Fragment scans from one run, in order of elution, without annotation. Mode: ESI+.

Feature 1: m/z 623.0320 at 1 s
# 50-100%
623.033,540.006
# 20-50%
558.014,477.990,455.991
# 5-20%
541.010,476.991,475.994,457.985,415.970,413.977,393.970,354.940,352.949,351.960,333.947,331.955,329.955,289.949,269.937,245.935,168.002
# 0-5%
559.017,494.007,478.994,416.954,353.954,224.985

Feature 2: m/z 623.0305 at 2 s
# 50-100%
623.032,540.004
# 20-50%
558.017,477.987,475.994,455.989,393.969
# 5-20%
559.021,542.011,541.007,478.991,416.956,415.972,413.975,395.968,391.973,373.968,354.946,351.958,311.947,309.948,292.921,290.928,289.945,274.936,245.942,229.926
# 0-5%
204.975

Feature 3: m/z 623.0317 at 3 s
# 50-100%
623.031,540.006
# 20-50%
558.015,477.988,475.994,393.968
# 5-20%
541.007,519.993,455.987,416.955,415.973,413.974,395.962,354.945,351.964,331.953,329.954,291.941,274.930,269.937,125.991
# 0-5%
602.012,559.019,542.003,394.980,353.955,336.950,242.927

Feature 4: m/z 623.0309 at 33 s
# 50-100%
623.031,540.003
# 20-50%
558.016,477.988,455.986,393.968
# 5-20%
602.013,559.016,541.009,478.985,475.991,457.992,415.974,413.976,373.958,354.934,351.958,349.968,333.950,331.953,309.952,289.940,269.939
# 0-5%
396.941,391.976,371.966,352.958,310.014

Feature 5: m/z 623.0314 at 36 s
# 50-100%
623.032,540.005
# 20-50%
558.017,477.988,475.990,413.980
# 5-20%
541.009,540.093,455.986,435.982,415.973,414.960,395.973,393.971,371.966,354.936,351.959,349.962,331.952,310.931,289.943,288.937,269.933,268.922,247.934,204.978,125.991
# 0-5%
602.024

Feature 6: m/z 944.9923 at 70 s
# 50-100%
944.992
# 20-50%
943.340,942.705,937.932,929.707,924.689,889.855,874.622,814.744,781.739,776.733,768.655,768.005,707.735,572.861,547.732
# 5-20%
908.009,644.022,642.358

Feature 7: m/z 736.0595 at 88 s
# 50-100%
644.009
# 20-50%
645.015
# 5-20%
709.000,677.975,677.204,646.038,645.380,645.101,644.219,644.088,642.908,627.797,623.029,622.018,619.219,610.755,596.737,573.757,568.777,537.107,527.271,496.870,481.775,467.966,462.845,455.888,444.815,115.034

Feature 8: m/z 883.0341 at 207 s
# 50-100%
645.001,644.004,526.505,397.043,377.388,377.015,261.109
# 20-50%
790.852,732.911,722.631,721.786,711.277,700.677,655.209,597.820,556.855,548.765,527.001,487.802,379.029,376.660,288.958,265.144,262.162,201.036,194.165,187.088,131.007

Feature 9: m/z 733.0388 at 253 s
# 50-100%
644.012
# 20-50%
115.036
# 5-20%
715.982,658.424,645.010,644.153,644.085,622.949,580.811,576.622,564.726,551.175,550.881,547.430,534.806,468.841,464.956,438.357,403.055,377.011,352.788,341.081,338.812,269.000,261.017,254.827,138.053,131.003

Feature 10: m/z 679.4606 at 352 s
# 50-100%
679.457
# 5-20%
645.016,636.377,633.287,623.024,622.026,617.025,594.021,559.937,528.225,518.693,455.235,389.875,386.828,376.737,358.023,350.254,321.003,308.935,197.093,193.073,187.039,149.013,137.027,135.031,134.999,117.094,99.084

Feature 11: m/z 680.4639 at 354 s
# 50-100%
680.460
# 20-50%
622.034,472.932,446.816,417.940,356.828,349.027,342.937,213.966,151.007
# 5-20%
678.922,678.487,663.693,621.026,591.026,567.734,566.702,550.835,550.144,530.741,483.102,458.851,446.741,438.898,432.909,406.915,227.944,189.091

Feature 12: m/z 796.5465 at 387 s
# 50-100%
796.545
# 20-50%
732.959,294.844
# 5-20%
794.378,788.489,741.048,731.923,717.073,712.922,692.974,684.060,653.028,635.039,610.553,607.041,551.945,548.830,512.977,476.050,424.099,366.711,330.998,276.131,249.954,248.135,237.110,145.005,118.090

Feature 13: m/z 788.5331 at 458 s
# 50-100%
184.073
# 20-50%
87.046
# 5-20%
785.991,784.710,755.360,746.997,705.886,691.609,689.642,648.591,647.670,605.546,604.469,601.681,538.472,491.823,482.251,427.040,369.095,319.218,213.130,203.128,188.982,186.080,179.033,126.137,122.102,99.082

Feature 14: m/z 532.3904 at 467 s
# 50-100%
532.390
# 20-50%
469.145,421.227,398.043,363.180,261.079,156.106,136.900,121.105,117.092
# 5-20%
530.361,530.210,528.500,494.017,492.930,474.408,467.093,421.072,409.100,405.946,356.326,351.255,342.802,306.752,243.281,180.897,80.951

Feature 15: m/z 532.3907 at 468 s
# 50-100%
532.388,124.083
# 20-50%
489.490,475.136,421.211,357.084,354.770,351.203,347.166,336.005,324.138,273.091,247.050,231.058,216.869,171.010,149.028,140.903,122.067,106.073
# 5-20%
417.218

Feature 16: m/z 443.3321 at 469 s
# 50-100%
443.332
# 5-20%
398.852,363.150,351.203,342.073,341.309,331.216,293.096,293.055,162.945
# 0-5%
421.015

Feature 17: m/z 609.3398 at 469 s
# 50-100%
609.339
# 5-20%
605.378,574.252,572.800,525.128,497.913,477.752,464.198,433.083,386.809,382.769,369.175,355.055,354.302,310.198,309.229,276.790,273.857,257.130,233.992,229.014,219.176,209.109,205.039,201.051,140.908,115.965,82.946

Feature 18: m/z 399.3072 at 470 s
# 50-100%
399.306
# 5-20%
396.458,343.221,340.351,338.213,331.180,315.196,301.210,292.300,281.206,264.275,250.813,203.182,199.857,180.959,167.082,164.929,161.022,138.842,136.944,130.054,128.973,119.083,118.964,115.963,104.107,80.949

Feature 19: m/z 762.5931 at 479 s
# 50-100%
184.073
# 5-20%
762.602,662.629,661.616,658.863,623.029,594.356,522.344,467.201,459.354,421.063,416.280,411.843,409.253,399.214,339.211,319.264,310.194,296.834,289.107,261.226,201.130,185.075,169.136,167.980,164.935,147.960,125.001

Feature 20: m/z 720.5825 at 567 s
# 50-100%
184.073
# 20-50%
577.519
# 5-20%
681.464,664.467,583.195,580.610,580.553,579.523,435.183,421.247,368.992,340.285,313.195,282.287,273.167,265.248,255.158,239.239,233.185,223.170,186.129,185.077,178.898,175.133,140.955,137.107,118.094,117.094

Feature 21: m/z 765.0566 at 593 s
# 50-100%
184.074,175.134
# 20-50%
762.605,233.172,117.090,115.074,100.086
# 5-20%
761.592,523.380,514.342,409.310,392.734,371.232,368.255,349.260,333.840,311.312,309.220,280.160,251.191,247.118,234.169,224.172,215.146,204.157,166.127,159.138,119.096

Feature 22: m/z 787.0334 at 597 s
# 50-100%
184.073
# 20-50%
185.078
# 5-20%
785.105,784.064,647.600,607.434,525.078,485.101,450.729,326.806,321.153,311.091,302.208,284.810,284.271,274.894,244.163,233.176,224.160,217.180,215.147,186.124,184.106,177.107,175.129,158.965,157.107,117.087

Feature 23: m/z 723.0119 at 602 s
# 50-100%
203.127,200.122
# 20-50%
720.583,663.465,605.549,580.531,579.537,533.317,515.320,413.258,345.223,287.682,258.168,233.172,229.147,184.070,145.085,97.066,87.045
# 5-20%
628.543,627.600,493.217,474.273,443.265,375.245,345.730,287.183,204.127

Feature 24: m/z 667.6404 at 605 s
# 50-100%
264.268
# 20-50%
630.620,265.275
# 5-20%
621.789,573.495,568.313,551.320,533.313,516.513,505.325,441.350,439.202,429.277,384.395,370.379,317.101,313.198,286.995,279.299,264.032,253.762,253.274,252.275,243.116,135.121,117.087,87.059,87.042

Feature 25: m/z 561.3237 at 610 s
# 50-100%
310.310,282.278
# 20-50%
561.321,559.513,559.386,327.332,309.319,299.303
# 5-20%
559.608,558.358,516.309,457.278,393.010,358.234,335.229,325.069,318.987,315.100,310.061,309.350,308.296,300.792,284.803,281.297,242.846,213.014,184.887,163.117

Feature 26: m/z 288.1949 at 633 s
# 50-100%
288.192,186.055,175.063
# 20-50%
286.178,189.078,185.824,177.070,176.065,146.059,130.063,119.077
# 5-20%
249.107,231.883,217.118,216.112,212.069,202.083,200.071,188.071,187.055,182.059,175.018,174.057,147.066,133.057,124.083,110.105,108.060

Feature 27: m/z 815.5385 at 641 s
# 50-100%
200.120
# 20-50%
261.173,258.159,87.045
# 5-20%
812.548,812.029,688.618,649.984,558.870,503.307,374.245,343.188,341.200,321.210,318.841,313.187,264.187,233.183,229.140,203.162,203.128,190.897,184.076,157.121,150.190,117.095,115.078,109.063

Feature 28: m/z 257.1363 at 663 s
# 50-100%
175.061,146.059
# 20-50%
188.069,147.068
# 5-20%
228.115,198.094,187.055,186.080,186.050,183.093,181.098,177.128,176.064,176.032,174.049,168.059,158.057,143.056,130.065,129.056,122.067,103.057,90.046

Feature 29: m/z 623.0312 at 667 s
# 50-100%
623.033,540.006
# 20-50%
620.367,558.016,541.003,477.992,455.989,393.968,353.957,331.949,289.941
# 5-20%
619.447,588.501,475.996,416.971,415.970,395.058,392.021,391.970,333.948,311.252,274.929,248.005,185.977,169.995,125.994,123.011,103.006

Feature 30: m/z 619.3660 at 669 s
# 50-100%
540.007
# 20-50%
619.364,573.366,558.018,477.989,475.984,415.977
# 5-20%
616.580,573.166,559.443,541.004,540.868,510.238,478.047,457.977,413.974,394.019,393.974,373.962,274.930,264.268,252.933,247.938,228.965,221.111,220.178,147.952,125.994

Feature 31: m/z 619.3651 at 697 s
# 50-100%
619.362,540.003
# 20-50%
573.351,558.037,477.993,476.028,456.001,415.971
# 5-20%
565.033,559.014,554.901,521.589,478.991,450.982,446.275,437.462,436.946,413.974,352.008,351.951,350.250,340.376,287.944,269.940,249.898,248.973,248.924,186.965

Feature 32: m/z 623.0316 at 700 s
# 50-100%
623.034,540.006
# 20-50%
619.376,477.987
# 5-20%
621.364,620.372,558.018,541.003,478.966,456.984,455.994,413.981,395.984,393.974,351.763,333.946,328.296,310.019,309.949,294.940,294.725,291.954,290.936,289.941,288.935,274.931,221.934,149.133

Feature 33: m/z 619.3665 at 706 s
# 50-100%
619.369,540.004,455.985
# 20-50%
617.495,558.010,533.332,494.012,477.991,475.989,415.969
# 5-20%
459.427,413.975,409.273,395.995,395.964,353.958,331.960,320.338,302.135,288.921,283.276,273.141,268.975,242.983,242.283,222.983,197.043,124.109

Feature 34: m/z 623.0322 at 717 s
# 50-100%
623.029,620.366,540.007,477.993
# 20-50%
560.015,558.014,557.874,541.001,475.988,458.775,457.983,455.990,415.966,402.007,393.972,374.976,353.169,333.964,328.029,291.926,289.993,287.952,268.984,175.131,158.962,101.994
# 5-20%
621.393,331.954

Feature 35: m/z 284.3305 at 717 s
# 50-100%
281.903,261.901,245.070,230.886,220.866,210.878,202.087,201.113,187.058,186.054,176.067,175.084,175.062,173.078,162.096,149.091,146.061,132.077
# 20-50%
243.185,242.276,238.879,233.889,214.091,147.071

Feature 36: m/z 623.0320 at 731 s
# 50-100%
623.027,540.004
# 20-50%
620.371,477.987,475.995,455.980
# 5-20%
610.623,577.577,559.010,542.011,540.055,519.993,498.978,495.998,478.087,463.984,421.104,415.145,410.203,394.959,308.233,289.931,269.932,231.018,188.011,125.990,125.132,82.943

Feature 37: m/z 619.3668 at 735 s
# 50-100%
619.369,540.008,475.993
# 20-50%
617.584,616.580,605.980,574.419,573.355,553.292,541.005,477.011,457.985,457.286,413.985,411.984,393.964,327.957,311.003,290.932,287.039,282.313,272.970,271.979,243.948,236.984,190.919,132.988,109.100

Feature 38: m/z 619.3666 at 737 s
# 50-100%
619.365,540.004
# 20-50%
582.480,558.019,475.989,411.968,311.017,304.981,207.970
# 5-20%
617.459,547.486,540.070,485.833,476.980,450.531,413.980,396.035,352.948,348.055,333.942,331.962,290.935,290.011,269.128,206.968,181.127,122.936,103.006

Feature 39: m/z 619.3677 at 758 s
# 50-100%
619.368
# 20-50%
558.023,539.999,477.993,455.985
# 5-20%
617.584,617.409,607.022,602.020,544.104,540.994,540.081,527.028,414.952,413.170,393.972,391.966,355.136,354.990,353.953,331.002,275.946,270.973,246.987,232.213,228.818,83.047,80.947

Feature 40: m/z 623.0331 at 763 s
# 50-100%
623.034,540.004
# 20-50%
621.381,620.365,619.371,610.770,558.018,477.991,475.994,455.983,413.992
# 5-20%
620.244,558.119,535.147,531.034,415.970,382.675,352.942,349.956,333.942,331.956,329.987,311.129,310.996,280.908,226.952,119.968,79.977

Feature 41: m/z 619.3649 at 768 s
# 50-100%
619.369,616.581,540.003,477.983
# 20-50%
617.415,603.721,603.072,601.998,577.051,573.358,558.017,546.932,474.850,457.982,395.963,393.970,371.175,351.971,347.214,340.358,333.963,331.947,314.952,292.932,269.934,216.919,203.998,117.057

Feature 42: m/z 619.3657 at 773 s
# 50-100%
619.367,616.591,540.004
# 20-50%
617.461,617.277,617.139,609.130,573.354,558.118,558.017,551.152,542.539,540.078,529.295,482.247,477.999,415.971,413.993,413.963,393.977,378.959,371.960,360.922,355.002,333.945,247.935,226.946,168.003

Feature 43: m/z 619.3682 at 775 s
# 50-100%
619.367,540.006,413.973
# 20-50%
617.596,617.332,616.438,542.048,495.994,479.001,477.988,476.001,457.983,456.984,455.978,444.995,438.220,415.964,393.971,360.986,311.919,292.931,292.167,289.933,280.263,247.935,243.942,209.115,125.990

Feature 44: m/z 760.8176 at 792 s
# 50-100%
184.074
# 5-20%
736.570,626.776,614.820,525.465,480.332,446.931,420.896,410.849,402.824,352.897,314.695,298.865,227.959,226.952,218.915,216.957,216.922,177.107,166.091,158.988,158.965,143.047,140.070,123.946,100.110,91.978,90.976

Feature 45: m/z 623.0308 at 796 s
# 50-100%
623.033,540.007
# 20-50%
477.987
# 5-20%
620.397,558.014,541.004,521.249,475.992,457.983,455.987,416.971,415.970,414.992,413.978,401.321,398.884,395.968,393.967,391.969,353.954,331.953,290.927,270.986,251.945,244.920,158.950,125.992,58.010

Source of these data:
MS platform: maXis
Run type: blank
Data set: CF Strains ASM Media
